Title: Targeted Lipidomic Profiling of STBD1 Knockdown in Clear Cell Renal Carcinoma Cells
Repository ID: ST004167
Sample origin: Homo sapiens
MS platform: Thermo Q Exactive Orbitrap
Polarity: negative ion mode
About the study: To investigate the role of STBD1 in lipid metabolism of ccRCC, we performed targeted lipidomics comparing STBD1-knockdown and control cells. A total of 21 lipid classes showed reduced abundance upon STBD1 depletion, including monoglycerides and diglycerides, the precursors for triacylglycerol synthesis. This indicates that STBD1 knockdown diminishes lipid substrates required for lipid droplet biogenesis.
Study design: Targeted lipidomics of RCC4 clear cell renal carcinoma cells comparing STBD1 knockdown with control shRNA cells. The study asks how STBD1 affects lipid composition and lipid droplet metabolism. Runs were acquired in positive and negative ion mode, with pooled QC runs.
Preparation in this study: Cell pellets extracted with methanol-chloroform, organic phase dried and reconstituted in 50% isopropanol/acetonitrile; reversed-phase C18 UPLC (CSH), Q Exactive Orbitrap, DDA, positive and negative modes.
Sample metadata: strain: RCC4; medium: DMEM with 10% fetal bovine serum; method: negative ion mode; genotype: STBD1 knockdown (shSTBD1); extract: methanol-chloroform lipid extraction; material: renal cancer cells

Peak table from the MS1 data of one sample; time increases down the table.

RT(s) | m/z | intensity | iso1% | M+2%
1120 | 299.1865 | 1.4e4 | - | -
1120 | 245.8930 | 1.3e4 | - | -
1121 | 214.1445 | 1.5e4 | - | -
1123 | 270.2157 | 1.7e4 | - | -
1123 | 402.7793 | 1.7e4 | - | -
1123 | 520.6934 | 1.2e4 | - | -
1125 | 212.8491 | 1.8e4 | - | -
1126 | 268.8010 | 6.4e4 | - | -
1126 | 344.8203 | 2.4e4 | - | -
1126 | 336.7887 | 1.7e4 | - | -
1126 | 497.7855 | 1.5e4 | - | -
1126 | 1265.9815 | 1.3e4 | - | -
1128 | 278.8298 | 6.3e4 | - | -
1128 | 270.7981 | 4.7e4 | - | -
1128 | 280.8268 | 3.2e4 | - | -
1128 | 329.1526 | 1.4e4 | - | -
1128 | 502.6329 | 1.4e4 | - | -
1128 | 460.7379 | 1.3e4 | - | -
1129 | 266.8041 | 4.3e4 | - | -
1129 | 489.7537 | 1.3e4 | - | -
1129 | 485.8212 | 1.2e4 | - | -
1131 | 323.1069 | 1.8e4 | - | -
1131 | 368.8719 | 1.4e4 | - | -
1131 | 658.6657 | 1.4e4 | - | -
1131 | 338.7855 | 1.2e4 | - | -
1131 | 580.6493 | 1.2e4 | - | -
1131 | 662.8305 | 1.2e4 | - | -
1134 | 474.7606 | 2.8e4 | - | -
1134 | 347.8492 | 1.7e4 | - | -
1134 | 232.9313 | 1.3e4 | - | -
1137 | 496.1029 | 5.2e4 | - | -
1137 | 356.8461 | 4.9e4 | - | -
1137 | 406.7730 | 1.4e4 | - | -
1137 | 597.8568 | 1.2e4 | - | -
1139 | 233.1028 | 2.6e4 | - | -
1139 | 348.8792 | 1.7e4 | - | -
1141 | 494.1061 | 1.5e5 | - | -
1141 | 542.7480 | 2.4e4 | - | -
1141 | 404.7761 | 1.9e4 | - | -
1141 | 329.2336 | 1.3e4 | - | -
1141 | 213.0554 | 1.3e4 | - | -
1141 | 812.7005 | 1.2e4 | - | -
1144 | 221.9026 | 1.4e4 | - | -
1145 | 281.2122 | 1.3e4 | - | -
1145 | 565.7728 | 1.3e4 | - | -
1147 | 446.9062 | 1.3e4 | - | -
1147 | 535.1591 | 1.3e4 | - | -
1149 | 305.8489 | 2.7e4 | - | -
1149 | 514.1638 | 1.2e4 | - | -
1150 | 229.1806 | 1.7e4 | - | -
1152 | 414.8048 | 3.8e4 | - | -
1152 | 295.8201 | 3.1e4 | - | -
1153 | 343.2491 | 1.3e4 | - | -
1155 | 493.1120 | 4.4e4 | - | -
1155 | 279.1636 | 1.9e4 | - | -
1155 | 822.7295 | 1.3e4 | - | -
1157 | 602.7041 | 1.3e4 | - | -
1158 | 346.8822 | 4.5e4 | - | -
1158 | 522.6904 | 1.5e4 | - | -
1158 | 436.8597 | 1.5e4 | - | -
1158 | 633.7604 | 1.3e4 | - | -
1160 | 507.8142 | 2.2e4 | - | -
1160 | 255.1966 | 1.8e4 | - | -
1160 | 561.8404 | 1.7e4 | - | -
1160 | 353.7788 | 1.3e4 | - | -
1160 | 487.1097 | 1.2e4 | - | -
1162 | 362.1671 | 1.3e4 | - | -
1163 | 283.2281 | 1.3e4 | - | -
1163 | 294.9506 | 1.2e4 | - | -
1165 | 431.7949 | 1.5e4 | - | -
1165 | 506.7981 | 1.5e4 | - | -
1165 | 343.2493 | 1.4e4 | - | -
1165 | 664.6997 | 1.4e4 | - | -
1165 | 746.7106 | 1.3e4 | - | -
1166 | 540.7510 | 3.4e4 | - | -
1166 | 698.7805 | 1.3e4 | - | -
1168 | 382.2836 | 1.5e4 | - | -
1168 | 329.2334 | 1.2e4 | - | -
1169 | 393.8937 | 1.5e4 | - | -
1169 | 406.7732 | 1.2e4 | - | -
1171 | 520.6931 | 1.3e4 | - | -
1171 | 850.8192 | 1.3e4 | - | -
1173 | 214.1445 | 1.4e4 | - | -
1173 | 586.8114 | 1.3e4 | - | -
1174 | 497.1059 | 1.5e4 | - | -
1174 | 658.6652 | 1.4e4 | - | -
1174 | 317.9658 | 1.4e4 | - | -
1174 | 489.7537 | 1.3e4 | - | -
1174 | 652.8016 | 1.2e4 | - | -
1176 | 666.6972 | 2.5e4 | - | -
1176 | 390.8813 | 1.3e4 | - | -
1177 | 505.1373 | 2.3e4 | - | -
1177 | 443.9120 | 1.3e4 | - | -
1177 | 313.2021 | 1.3e4 | - | -
1177 | 239.1651 | 1.2e4 | - | -
1179 | 255.1601 | 2.8e4 | - | -
1179 | 310.9057 | 1.4e4 | - | -
1179 | 551.8117 | 1.2e4 | - | -
1180 | 221.8786 | 1.5e4 | - | -
1180 | 701.7478 | 1.3e4 | - | -
